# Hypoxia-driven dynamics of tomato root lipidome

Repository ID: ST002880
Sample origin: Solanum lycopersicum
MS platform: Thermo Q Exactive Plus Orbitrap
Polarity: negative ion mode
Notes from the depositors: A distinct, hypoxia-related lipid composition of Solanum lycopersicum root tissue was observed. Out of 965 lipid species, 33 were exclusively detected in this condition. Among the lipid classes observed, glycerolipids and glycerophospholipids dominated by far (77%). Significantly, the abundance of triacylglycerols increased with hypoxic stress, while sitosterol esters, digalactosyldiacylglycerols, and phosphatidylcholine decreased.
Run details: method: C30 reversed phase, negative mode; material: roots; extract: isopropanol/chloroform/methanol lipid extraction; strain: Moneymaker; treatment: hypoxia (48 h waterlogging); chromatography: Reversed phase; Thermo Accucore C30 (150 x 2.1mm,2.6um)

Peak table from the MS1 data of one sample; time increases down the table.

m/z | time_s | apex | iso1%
113.9249 | 2399 | 4.8e5 | -
115.9153 | 2401 | 6.9e4 | -
100.9245 | 2401 | 2.1e5 | -
115.9159 | 2401 | 5.8e4 | -
133.9223 | 2404 | 4.4e5 | -
115.9148 | 2406 | 7.7e4 | -
116.9237 | 2406 | 5.9e4 | -
115.9593 | 2407 | 7.9e4 | -
130.9277 | 2408 | 2.7e5 | -
115.9227 | 2408 | 1.1e5 | -
144.9797 | 2408 | 8.0e4 | -
144.9164 | 2409 | 1.3e5 | -
115.9150 | 2409 | 1.1e5 | -
117.9177 | 2410 | 4.1e5 | -
116.9677 | 2410 | 6.1e4 | -
148.9379 | 2411 | 9.2e4 | -
115.8796 | 2412 | 9.7e4 | -
144.9165 | 2415 | 1.2e5 | -
117.9177 | 2416 | 4.7e5 | -
130.9277 | 2416 | 2.8e5 | -
144.9174 | 2416 | 1.1e5 | -
115.9595 | 2416 | 1.1e5 | -
144.9782 | 2416 | 1.0e5 | 15
115.9152 | 2416 | 1.1e5 | -
113.0231 | 2416 | 7.4e4 | -
131.9144 | 2417 | 2.4e5 | -
115.9156 | 2418 | 8.4e4 | -
117.9239 | 2419 | 1.3e5 | -
130.9277 | 2422 | 2.9e5 | -
134.9206 | 2422 | 1.7e5 | -
144.8646 | 2424 | 8.8e4 | -
144.8657 | 2426 | 1.1e5 | -
144.9166 | 2427 | 1.2e5 | -
115.8787 | 2428 | 1.2e5 | -
116.8860 | 2428 | 6.2e4 | -
114.9327 | 2429 | 4.8e5 | -
117.9238 | 2429 | 1.4e5 | -
193.9306 | 2429 | 8.9e4 | -
144.9167 | 2430 | 1.2e5 | -
218.8523 | 2430 | 6.3e4 | -
100.9245 | 2432 | 2.8e5 | -
115.9151 | 2433 | 1.2e5 | -
118.9314 | 2433 | 9.0e4 | -
144.9789 | 2435 | 1.0e5 | -
113.0230 | 2435 | 8.3e4 | -
116.9681 | 2435 | 6.3e4 | -
144.9167 | 2436 | 1.1e5 | -
128.9273 | 2436 | 6.2e4 | -
193.9306 | 2438 | 7.4e4 | -
100.9245 | 2438 | 2.8e5 | -
115.9153 | 2439 | 1.1e5 | -
158.9675 | 2439 | 5.5e4 | -
117.9177 | 2443 | 4.5e5 | -
144.9165 | 2443 | 1.2e5 | -
115.9159 | 2443 | 8.4e4 | -
117.9237 | 2443 | 1.5e5 | -
115.9596 | 2443 | 1.1e5 | -
115.8791 | 2446 | 9.8e4 | -
116.9236 | 2446 | 7.4e4 | -
144.8659 | 2448 | 9.7e4 | -
100.9245 | 2450 | 2.6e5 | -
144.9795 | 2452 | 9.5e4 | -
100.9245 | 2457 | 2.7e5 | -
144.9170 | 2458 | 1.2e5 | -
